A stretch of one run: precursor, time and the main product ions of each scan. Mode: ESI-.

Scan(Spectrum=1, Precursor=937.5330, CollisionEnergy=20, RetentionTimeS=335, peakList=[(526.1855, 156), (527.1899, 70), (528.1745, 16), (528.2062, 14), (539.2078, 14), (540.2016, 71), (541.2134, 290), (541.3237, 12), (542.2143, 102), (543.2115, 49), (612.2299, 47), (613.2271, 41), (614.2391, 31), (891.5325, 71), (892.5276, 63), (893.5350, 24), (937.5378, 1000)])

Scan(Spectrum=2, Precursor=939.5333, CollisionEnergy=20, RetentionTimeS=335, peakList=[(526.1870, 85), (527.1953, 83), (528.1947, 71), (537.2053, 25), (539.1867, 70), (540.2097, 61), (541.2106, 249), (542.2172, 331), (542.4030, 69), (543.2271, 228), (544.2283, 88), (613.2126, 43), (614.2330, 57), (892.5339, 99), (893.5353, 59), (894.5878, 33), (937.5327, 553), (939.5403, 1000)])

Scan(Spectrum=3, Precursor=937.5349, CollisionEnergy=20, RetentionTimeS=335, peakList=[(484.3189, 14), (526.1874, 133), (527.1913, 52), (528.1992, 21), (540.2081, 36), (541.2075, 259), (542.2111, 132), (543.2103, 41), (555.2291, 13), (612.2349, 33), (613.2305, 37), (614.2258, 17), (615.2380, 14), (891.5255, 74), (892.5351, 58), (892.7755, 13), (893.5352, 27), (937.5359, 1000)])

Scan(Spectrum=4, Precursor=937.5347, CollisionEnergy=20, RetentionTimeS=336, peakList=[(526.1873, 138), (527.1831, 104), (528.1844, 65), (540.2078, 56), (541.2102, 355), (542.2095, 161), (543.1987, 24), (543.2214, 39), (595.2391, 16), (612.2214, 40), (613.2275, 36), (614.1995, 20), (614.2433, 31), (615.2512, 22), (891.5351, 73), (892.5541, 26), (893.5328, 113), (937.5343, 1000)])

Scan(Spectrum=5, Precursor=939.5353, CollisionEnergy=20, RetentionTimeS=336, peakList=[(526.1810, 100), (527.1896, 135), (528.1834, 34), (540.2070, 58), (541.2015, 263), (542.2136, 257), (543.2206, 200), (544.2077, 38), (612.2247, 69), (613.2322, 52), (613.3893, 43), (614.2285, 46), (891.5664, 24), (892.5363, 124), (893.5346, 33), (895.5459, 26), (937.5370, 576), (939.5396, 1000)])

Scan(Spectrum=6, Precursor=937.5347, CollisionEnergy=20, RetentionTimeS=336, peakList=[(526.1842, 106), (527.1891, 49), (537.1966, 13), (540.2017, 53), (541.2115, 243), (542.2098, 113), (543.2062, 37), (554.2189, 11), (571.2375, 12), (612.2085, 19), (613.2139, 62), (614.2369, 15), (815.4955, 15), (891.5351, 76), (892.5279, 46), (892.6630, 18), (893.5368, 30), (937.5329, 1000)])

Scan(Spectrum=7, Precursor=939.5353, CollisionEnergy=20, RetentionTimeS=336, peakList=[(526.1886, 174), (527.1860, 160), (528.1972, 60), (540.2005, 61), (541.2098, 348), (542.2069, 352), (543.2050, 145), (612.2214, 64), (613.2068, 55), (613.2346, 51), (614.2234, 54), (615.2218, 54), (891.5272, 104), (892.5499, 87), (893.5410, 113), (894.5268, 58), (937.5286, 602), (939.5349, 1000)])

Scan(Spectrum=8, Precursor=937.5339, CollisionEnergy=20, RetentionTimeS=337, peakList=[(526.1923, 216), (527.1898, 22), (528.1870, 18), (537.2067, 43), (539.2121, 19), (540.1998, 24), (541.2073, 276), (542.2126, 127), (543.1955, 76), (543.2196, 43), (612.2205, 54), (613.2241, 18), (614.2494, 20), (709.2614, 17), (891.5483, 85), (892.5255, 65), (893.5154, 43), (937.5330, 1000)])

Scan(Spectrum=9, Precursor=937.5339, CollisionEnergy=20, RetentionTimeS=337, peakList=[(526.1873, 125), (527.1879, 46), (528.1704, 26), (540.2064, 88), (541.2138, 217), (542.2127, 97), (542.3141, 26), (543.2342, 39), (556.2289, 18), (612.2219, 27), (613.2264, 34), (614.2649, 18), (615.2676, 21), (891.5233, 83), (891.7151, 47), (892.5381, 43), (893.5273, 20), (937.5392, 1000)])

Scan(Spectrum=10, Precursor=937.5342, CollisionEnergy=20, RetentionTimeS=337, peakList=[(310.2311, 16), (495.2066, 19), (509.6607, 18), (526.1846, 129), (527.1935, 54), (528.1904, 17), (540.1691, 17), (540.2192, 31), (541.2060, 238), (542.2149, 225), (543.1981, 51), (612.2320, 31), (613.2465, 34), (614.2288, 16), (891.5166, 20), (892.5297, 33), (893.5462, 52), (937.5359, 1000)])

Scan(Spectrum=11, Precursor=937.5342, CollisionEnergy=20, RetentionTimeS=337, peakList=[(526.1899, 32), (527.1909, 43), (537.2224, 15), (540.1978, 29), (540.2232, 14), (541.2134, 292), (542.2141, 176), (556.2308, 16), (563.2157, 22), (612.2242, 23), (613.2374, 58), (614.2382, 40), (615.2433, 35), (859.5001, 17), (891.5396, 41), (892.5320, 30), (893.5387, 19), (937.5321, 1000)])

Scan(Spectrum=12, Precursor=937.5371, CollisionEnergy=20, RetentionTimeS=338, peakList=[(510.1661, 51), (526.1816, 189), (527.1913, 53), (538.2015, 43), (540.1944, 88), (541.2187, 370), (542.2175, 87), (543.2104, 33), (554.2760, 31), (596.2336, 27), (613.2267, 39), (614.2250, 48), (616.2546, 36), (891.5096, 84), (891.5971, 39), (892.5048, 26), (893.5095, 56), (937.5325, 1000)])

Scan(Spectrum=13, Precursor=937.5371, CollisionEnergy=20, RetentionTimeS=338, peakList=[(484.2073, 23), (526.1759, 45), (527.1906, 31), (528.1754, 28), (540.2128, 71), (541.2104, 265), (542.2126, 146), (543.2049, 149), (595.2099, 16), (612.2253, 20), (613.2451, 44), (617.9515, 23), (891.5095, 27), (891.5712, 21), (892.5458, 109), (892.8582, 20), (893.5389, 71), (937.5297, 1000)])

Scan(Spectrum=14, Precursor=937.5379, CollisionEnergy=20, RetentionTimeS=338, peakList=[(468.1770, 30), (469.1645, 27), (526.1964, 172), (527.1863, 69), (540.2053, 74), (541.2103, 264), (541.2487, 53), (542.2170, 224), (543.2319, 25), (563.1808, 25), (613.2130, 70), (614.2477, 47), (891.4835, 23), (891.5345, 28), (892.5287, 43), (893.5172, 27), (932.7056, 55), (937.5425, 1000)])

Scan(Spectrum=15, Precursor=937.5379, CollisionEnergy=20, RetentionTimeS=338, peakList=[(263.0188, 92), (526.1789, 193), (526.2190, 121), (527.1625, 146), (527.1940, 65), (527.3508, 217), (528.1926, 162), (540.2059, 280), (541.2054, 1000), (542.2247, 481), (543.2178, 252), (543.4446, 63), (567.1897, 96), (613.2338, 242), (891.5162, 261), (892.4837, 89), (892.5482, 210), (893.5117, 75)])

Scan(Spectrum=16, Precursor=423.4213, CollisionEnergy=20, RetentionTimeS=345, peakList=[(405.4197, 17), (423.4231, 1000)])

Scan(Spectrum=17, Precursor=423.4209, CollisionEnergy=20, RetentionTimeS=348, peakList=[(117.9155, 659), (130.0080, 756), (253.9392, 951), (345.7251, 1000), (416.0835, 439)])

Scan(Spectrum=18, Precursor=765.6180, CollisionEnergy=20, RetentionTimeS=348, peakList=[(150.0628, 43), (151.0745, 1000), (748.5986, 51), (765.6183, 773)])

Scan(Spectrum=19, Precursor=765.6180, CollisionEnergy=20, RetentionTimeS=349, peakList=[(136.0465, 182), (151.0759, 1000), (163.0774, 51), (179.0538, 65), (179.0737, 112), (748.9163, 123)])

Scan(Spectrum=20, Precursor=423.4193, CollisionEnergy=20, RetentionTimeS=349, peakList=[(284.0392, 1000), (405.4072, 540), (406.4232, 487), (419.0703, 487)])

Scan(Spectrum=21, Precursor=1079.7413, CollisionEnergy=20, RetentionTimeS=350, peakList=[(178.0904, 52), (188.9017, 51), (277.2196, 1000), (278.2279, 174), (353.7531, 73), (513.3040, 40), (541.0519, 54), (980.7075, 41), (1034.7139, 144), (1079.7423, 557)])

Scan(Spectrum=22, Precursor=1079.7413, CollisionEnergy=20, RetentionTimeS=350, peakList=[(137.0013, 85), (277.2003, 141), (277.2192, 801), (277.2442, 61), (278.2177, 259), (447.2901, 50), (773.5143, 46), (773.5670, 64), (1079.7413, 1000)])

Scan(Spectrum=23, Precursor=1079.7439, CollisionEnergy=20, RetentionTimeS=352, peakList=[(235.0762, 79), (277.2176, 1000), (278.2199, 65), (278.3080, 137), (278.3452, 200), (1079.7401, 409)])

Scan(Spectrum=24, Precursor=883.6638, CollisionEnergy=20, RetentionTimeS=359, peakList=[(100.9367, 319), (101.0252, 259), (173.9493, 172), (327.1261, 276), (501.1319, 267), (826.6163, 259), (853.4177, 224), (873.6647, 233), (875.6274, 216), (883.6543, 1000)])

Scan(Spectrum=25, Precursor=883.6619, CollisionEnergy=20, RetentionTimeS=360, peakList=[(179.0571, 686), (279.2228, 202), (299.8786, 438), (381.3545, 303), (454.3770, 247), (480.4329, 247), (488.2705, 629), (501.3615, 202), (883.6522, 1000)])

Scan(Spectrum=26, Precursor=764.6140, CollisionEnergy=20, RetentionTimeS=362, peakList=[(115.0091, 20), (136.0583, 47), (136.0675, 57), (149.0618, 74), (150.0723, 28), (160.1552, 19), (188.0835, 76), (202.0967, 121), (202.1107, 85), (217.1298, 42), (256.1460, 38), (271.1714, 33), (368.8694, 20), (407.2956, 35), (460.3498, 22), (637.5051, 33), (746.5933, 20), (764.6091, 1000)])

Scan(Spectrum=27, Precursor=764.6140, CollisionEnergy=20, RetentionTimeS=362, peakList=[(149.0490, 17), (149.0577, 70), (150.0550, 16), (188.0814, 17), (202.0989, 177), (203.1075, 56), (204.1122, 22), (218.8825, 37), (256.1368, 13), (271.1856, 31), (279.2333, 25), (339.2319, 17), (407.2963, 35), (475.3635, 16), (638.4943, 18), (731.6192, 65), (747.6064, 15), (764.6045, 1000)])

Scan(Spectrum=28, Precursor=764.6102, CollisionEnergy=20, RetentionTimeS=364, peakList=[(136.0540, 16), (162.0743, 51), (189.0897, 26), (202.1003, 151), (202.1231, 55), (203.1028, 35), (227.1158, 19), (271.1721, 174), (272.1687, 14), (341.2455, 14), (365.2446, 34), (404.3025, 19), (415.2243, 16), (434.3268, 38), (544.4393, 14), (628.5233, 25), (746.5900, 52), (764.6199, 1000)])

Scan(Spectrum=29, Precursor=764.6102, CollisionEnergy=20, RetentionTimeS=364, peakList=[(136.0719, 16), (149.0601, 36), (149.0695, 31), (150.0659, 11), (188.0825, 52), (189.0938, 48), (202.1059, 85), (203.1086, 71), (244.1437, 21), (256.1486, 43), (272.1890, 17), (288.1570, 20), (407.2870, 47), (475.3495, 16), (560.4041, 12), (562.0704, 11), (569.4368, 22), (764.6082, 1000)])

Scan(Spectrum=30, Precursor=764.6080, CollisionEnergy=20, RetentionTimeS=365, peakList=[(149.0692, 67), (150.0734, 38), (150.1693, 11), (174.0846, 24), (188.0871, 20), (189.0914, 67), (190.1054, 14), (202.1002, 41), (324.2362, 14), (393.2885, 12), (415.2361, 11), (504.5985, 11), (603.9241, 20), (612.4960, 10), (640.4969, 12), (748.5931, 16), (750.4277, 10), (764.6082, 1000)])

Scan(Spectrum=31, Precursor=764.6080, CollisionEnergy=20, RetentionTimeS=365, peakList=[(149.0597, 21), (149.0679, 20), (185.1007, 36), (188.0885, 25), (189.1095, 20), (202.0955, 63), (202.1791, 56), (244.8757, 15), (258.1541, 23), (272.1819, 45), (300.1987, 15), (352.2397, 27), (365.2490, 17), (476.3696, 15), (569.8298, 30), (597.2184, 21), (638.5168, 18), (764.6147, 1000)])

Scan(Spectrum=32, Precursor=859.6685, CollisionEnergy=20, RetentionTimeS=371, peakList=[(231.0998, 107), (255.2293, 86), (604.1413, 112), (859.6780, 1000)])

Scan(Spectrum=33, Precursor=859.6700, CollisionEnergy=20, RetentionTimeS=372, peakList=[(173.0372, 432), (178.8382, 153), (255.2270, 441), (256.2417, 390), (831.1640, 169), (859.6793, 1000)])

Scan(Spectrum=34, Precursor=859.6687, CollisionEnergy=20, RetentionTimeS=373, peakList=[(859.6108, 1000)])

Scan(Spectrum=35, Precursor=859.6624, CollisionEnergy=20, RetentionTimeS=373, peakList=[(199.8912, 148), (235.0936, 148), (255.2299, 129), (859.6548, 1000)])

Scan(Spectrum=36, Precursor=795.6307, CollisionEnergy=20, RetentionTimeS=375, peakList=[(152.9978, 141), (749.6172, 799), (750.6352, 225), (772.7293, 1000), (772.8019, 43), (772.9522, 45), (773.0322, 45)])

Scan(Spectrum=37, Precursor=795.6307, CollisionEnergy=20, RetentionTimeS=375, peakList=[(118.9177, 296), (176.9348, 531), (415.2110, 222), (421.7442, 222), (737.6050, 296), (749.6204, 642), (750.6400, 1000), (751.6503, 358)])

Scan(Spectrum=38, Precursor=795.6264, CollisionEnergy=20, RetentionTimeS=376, peakList=[(517.3720, 750), (672.2836, 875), (695.4661, 792), (734.6175, 1000), (749.6160, 750), (750.6447, 1000)])

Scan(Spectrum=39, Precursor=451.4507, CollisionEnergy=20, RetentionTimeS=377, peakList=[(433.4684, 12), (451.4569, 1000)])

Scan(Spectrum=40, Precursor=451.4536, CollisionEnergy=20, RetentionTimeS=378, peakList=[(270.8069, 6), (451.4530, 1000)])

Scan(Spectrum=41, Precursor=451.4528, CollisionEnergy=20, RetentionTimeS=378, peakList=[(178.8502, 12), (451.4543, 1000)])

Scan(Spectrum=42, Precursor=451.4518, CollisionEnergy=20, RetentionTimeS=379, peakList=[(434.4332, 7), (451.4532, 1000)])

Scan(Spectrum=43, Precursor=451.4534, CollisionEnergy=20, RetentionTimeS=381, peakList=[(451.3440, 8), (451.4524, 1000)])

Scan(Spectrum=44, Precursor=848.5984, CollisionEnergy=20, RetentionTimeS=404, peakList=[(137.0218, 13), (148.1758, 8), (158.0306, 9), (202.0392, 7), (216.8874, 7), (236.0473, 27), (244.0815, 11), (249.0490, 52), (250.0501, 7), (302.0858, 7), (303.0984, 15), (305.0954, 9), (439.1758, 10), (439.2286, 72), (559.9362, 9), (588.3453, 7), (720.9312, 30), (848.6074, 1000)])

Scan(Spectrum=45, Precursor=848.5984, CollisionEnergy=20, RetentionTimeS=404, peakList=[(193.1037, 11), (244.0897, 9), (249.0505, 12), (249.0657, 6), (251.0348, 8), (262.0552, 17), (303.1003, 39), (371.1447, 9), (439.2442, 14), (492.2431, 13), (575.3367, 7), (698.0286, 6), (782.9395, 11), (848.5989, 1000)])

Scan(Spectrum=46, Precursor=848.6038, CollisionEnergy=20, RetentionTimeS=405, peakList=[(171.1159, 10), (176.8458, 7), (234.0234, 12), (249.0367, 21), (262.0506, 15), (302.0985, 11), (303.0837, 21), (303.1052, 7), (316.0996, 6), (371.1526, 7), (464.2214, 13), (485.5454, 20), (568.0817, 7), (568.7226, 6), (589.8348, 6), (657.4152, 8), (842.2572, 6), (848.5996, 1000)])

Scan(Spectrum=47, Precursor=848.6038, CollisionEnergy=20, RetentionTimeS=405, peakList=[(190.0311, 7), (193.0286, 6), (249.0426, 17), (302.0685, 6), (302.0931, 5), (371.1506, 6), (517.3167, 21), (543.1618, 6), (600.3594, 5), (677.4929, 6), (790.6199, 8), (813.6188, 8), (833.8285, 8), (848.5986, 1000)])

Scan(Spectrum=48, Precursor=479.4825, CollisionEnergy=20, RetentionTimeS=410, peakList=[(345.2117, 41), (479.4839, 1000)])

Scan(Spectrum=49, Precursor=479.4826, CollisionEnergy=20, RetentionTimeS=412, peakList=[(291.2006, 11), (479.4872, 1000)])

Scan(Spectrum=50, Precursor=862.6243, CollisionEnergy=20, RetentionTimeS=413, peakList=[(205.0569, 8), (206.0570, 6), (231.1012, 5), (242.0837, 29), (263.0636, 32), (284.1352, 13), (285.1302, 12), (317.1095, 33), (352.1883, 46), (385.1613, 16), (386.1688, 6), (453.2302, 20), (494.8937, 6), (521.3022, 8), (797.5515, 7), (809.5637, 9), (830.6316, 12), (862.6259, 1000)])

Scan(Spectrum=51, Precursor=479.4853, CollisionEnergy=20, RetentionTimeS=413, peakList=[(478.9928, 8), (479.4821, 1000)])

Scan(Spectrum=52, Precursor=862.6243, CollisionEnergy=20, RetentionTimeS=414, peakList=[(230.0741, 14), (239.7853, 8), (242.0911, 15), (263.0526, 16), (284.1277, 11), (316.1061, 13), (317.1052, 22), (326.0098, 9), (326.1600, 13), (351.1947, 9), (385.1683, 12), (453.2393, 8), (589.3669, 14), (623.4984, 11), (825.7702, 8), (828.6473, 7), (847.8918, 10), (862.6230, 1000)])

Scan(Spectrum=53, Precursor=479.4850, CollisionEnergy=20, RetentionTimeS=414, peakList=[(352.9682, 5), (479.4840, 1000)])

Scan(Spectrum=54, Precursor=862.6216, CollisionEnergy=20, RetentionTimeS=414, peakList=[(233.0557, 11), (242.0885, 7), (243.0726, 32), (258.1048, 21), (263.0498, 8), (263.0664, 18), (271.9714, 8), (300.9933, 10), (319.0985, 8), (384.1635, 10), (385.1793, 10), (386.1544, 10), (453.2179, 21), (778.6030, 18), (803.3522, 8), (828.6352, 21), (830.6577, 10), (862.6249, 1000)])

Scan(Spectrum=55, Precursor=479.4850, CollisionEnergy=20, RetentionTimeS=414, peakList=[(479.4341, 21), (479.4845, 1000)])

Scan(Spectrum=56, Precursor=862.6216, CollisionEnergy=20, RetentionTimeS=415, peakList=[(249.0519, 14), (257.0907, 15), (263.0586, 8), (270.0986, 18), (283.1332, 19), (316.1021, 8), (317.1228, 17), (326.1638, 15), (386.1852, 11), (419.3680, 22), (433.2395, 8), (436.2312, 7), (454.2409, 9), (659.3989, 11), (718.4146, 10), (828.6336, 13), (848.6282, 14), (862.6258, 1000)])

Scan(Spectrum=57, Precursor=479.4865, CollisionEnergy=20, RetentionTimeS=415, peakList=[(163.0962, 10), (178.8375, 26), (338.7418, 21), (479.4897, 1000)])

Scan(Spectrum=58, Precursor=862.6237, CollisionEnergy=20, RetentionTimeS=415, peakList=[(258.0953, 38), (259.1157, 14), (260.0875, 11), (263.0578, 40), (264.0564, 34), (284.1363, 23), (284.2319, 11), (287.0888, 12), (384.1611, 16), (385.1747, 14), (453.2071, 12), (521.2987, 15), (522.3118, 17), (652.1121, 20), (657.4232, 22), (662.2391, 11), (830.6577, 11), (862.6204, 1000)])

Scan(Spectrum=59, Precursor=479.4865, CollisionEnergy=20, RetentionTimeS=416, peakList=[(178.8418, 26), (180.8005, 15), (479.4922, 1000)])

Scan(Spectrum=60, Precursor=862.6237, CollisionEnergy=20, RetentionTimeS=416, peakList=[(190.0413, 18), (191.0339, 7), (205.0562, 12), (230.0710, 7), (230.0879, 10), (242.0912, 24), (263.0657, 28), (269.1090, 17), (271.0663, 7), (283.1247, 30), (284.1297, 14), (317.1082, 8), (319.0985, 24), (549.3235, 7), (813.5850, 9), (828.5769, 8), (828.6530, 12), (862.6225, 1000)])

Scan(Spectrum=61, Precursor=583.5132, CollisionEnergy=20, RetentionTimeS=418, peakList=[(117.0362, 17), (118.0424, 27), (119.0516, 6), (145.0232, 32), (145.0340, 61), (146.0352, 15), (162.0338, 10), (163.0358, 9), (163.1639, 7), (313.0758, 8), (514.5050, 10), (583.5170, 1000)])

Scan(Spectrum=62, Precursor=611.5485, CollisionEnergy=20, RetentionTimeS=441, peakList=[(118.0285, 16), (118.0453, 26), (118.0542, 6), (119.0396, 5), (119.0571, 26), (145.0227, 20), (145.0335, 62), (147.0365, 14), (162.0342, 30), (162.8865, 9), (163.0144, 25), (163.0384, 39), (252.7327, 6), (310.9631, 7), (458.3215, 26), (611.5485, 1000)])

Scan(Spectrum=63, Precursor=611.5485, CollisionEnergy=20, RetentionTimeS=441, peakList=[(117.0333, 6), (118.0394, 45), (119.0482, 5), (119.0571, 8), (132.0450, 6), (145.0316, 59), (163.0325, 14), (294.7762, 9), (463.4720, 8), (567.5671, 8), (609.5522, 8), (611.5434, 1000)])

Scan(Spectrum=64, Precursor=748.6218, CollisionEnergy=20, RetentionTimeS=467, peakList=[(140.8839, 19), (149.0632, 148), (151.0684, 31), (188.0846, 27), (190.0977, 25), (203.1041, 21), (265.7395, 19), (273.1904, 15), (302.8107, 12), (321.2211, 26), (324.2286, 15), (407.2476, 16), (475.3522, 12), (543.4128, 57), (567.4554, 21), (612.4739, 35), (680.5440, 16), (748.6216, 1000)])

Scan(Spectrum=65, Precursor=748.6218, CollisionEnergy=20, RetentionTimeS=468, peakList=[(136.0563, 8), (149.0533, 33), (149.0659, 18), (188.0831, 53), (202.0997, 12), (203.0962, 9), (203.1147, 20), (257.7653, 10), (272.1910, 17), (339.2258, 9), (475.3676, 7), (494.1829, 8), (543.3877, 16), (544.4285, 10), (545.4095, 10), (556.4178, 7), (679.5331, 10), (748.6152, 1000)])

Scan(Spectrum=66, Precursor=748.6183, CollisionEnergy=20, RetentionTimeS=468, peakList=[(136.0463, 11), (149.0588, 92), (150.0645, 20), (174.0671, 31), (188.0830, 73), (202.1006, 196), (271.1746, 44), (339.2193, 18), (407.2922, 23), (408.3043, 19), (488.3845, 64), (520.4844, 13), (538.5748, 14), (543.4162, 16), (544.4358, 11), (679.5524, 19), (732.5999, 11), (748.6171, 1000)])

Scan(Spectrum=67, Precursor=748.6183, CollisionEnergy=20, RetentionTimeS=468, peakList=[(149.0616, 53), (149.0743, 38), (150.0681, 20), (173.0577, 18), (188.0890, 40), (202.0980, 72), (203.1068, 60), (256.1516, 103), (271.1705, 28), (271.1893, 13), (296.1853, 12), (324.2032, 32), (407.2933, 46), (408.3104, 33), (505.8393, 14), (548.6976, 21), (707.0383, 33), (748.6193, 1000)])

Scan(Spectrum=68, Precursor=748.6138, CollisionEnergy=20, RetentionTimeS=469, peakList=[(121.0668, 19), (149.0612, 99), (150.0697, 34), (174.0677, 16), (188.0868, 76), (189.0832, 52), (201.0972, 10), (202.1001, 155), (203.0986, 25), (218.1182, 11), (256.1423, 42), (277.2093, 14), (339.2334, 14), (352.2290, 15), (421.3073, 9), (475.3459, 18), (611.4802, 16), (748.6141, 1000)])

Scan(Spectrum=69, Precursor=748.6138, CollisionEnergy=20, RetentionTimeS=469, peakList=[(149.0606, 110), (186.1481, 41), (188.0833, 53), (189.0906, 27), (202.0973, 296), (203.1006, 38), (256.1305, 22), (256.1482, 39), (271.1721, 41), (324.2245, 21), (339.2241, 14), (407.3083, 17), (461.3580, 12), (746.8410, 51), (748.6183, 1000)])

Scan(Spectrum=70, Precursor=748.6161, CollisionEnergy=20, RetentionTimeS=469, peakList=[(149.0642, 82), (188.0781, 19), (202.0975, 362), (203.1041, 44), (256.1508, 69), (272.1697, 33), (341.3022, 19), (407.3026, 15), (732.5580, 20), (732.9885, 17), (748.6129, 1000)])

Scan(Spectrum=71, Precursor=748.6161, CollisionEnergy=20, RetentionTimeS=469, peakList=[(136.0530, 15), (149.0505, 19), (149.0614, 69), (176.0803, 16), (188.0846, 66), (202.0961, 326), (203.1040, 120), (256.1487, 50), (257.1542, 20), (271.1706, 38), (339.2289, 23), (418.1223, 41), (475.3763, 25), (543.4132, 13), (679.5510, 18), (748.6169, 1000)])

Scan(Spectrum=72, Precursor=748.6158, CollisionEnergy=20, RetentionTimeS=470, peakList=[(136.0514, 23), (149.0583, 94), (188.0776, 53), (189.0952, 24), (202.0993, 457), (203.1068, 87), (204.1122, 22), (256.1531, 60), (271.1737, 19), (340.2278, 38), (475.3676, 23), (748.6158, 1000)])

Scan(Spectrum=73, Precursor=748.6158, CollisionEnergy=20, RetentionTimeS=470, peakList=[(149.0584, 71), (149.0696, 35), (162.0684, 21), (188.0821, 45), (202.0572, 19), (202.1001, 385), (203.1035, 42), (256.1445, 28), (324.2015, 23), (339.2391, 16), (475.3523, 19), (680.7104, 21), (732.5620, 21), (748.6121, 1000)])

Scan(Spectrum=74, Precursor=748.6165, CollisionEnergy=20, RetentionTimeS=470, peakList=[(149.0605, 82), (188.0826, 74), (189.0858, 17), (202.0980, 325), (203.1039, 34), (234.1625, 36), (271.1730, 34), (324.2130, 15), (368.1901, 22), (476.3589, 14), (680.5696, 20), (732.5867, 14), (733.5941, 17), (748.6207, 1000)])

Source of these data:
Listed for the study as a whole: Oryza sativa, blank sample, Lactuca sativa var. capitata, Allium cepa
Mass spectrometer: Waters Xevo G2 Q-Tof
Run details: tissue: leaf; organism: Laurus nobilis
Data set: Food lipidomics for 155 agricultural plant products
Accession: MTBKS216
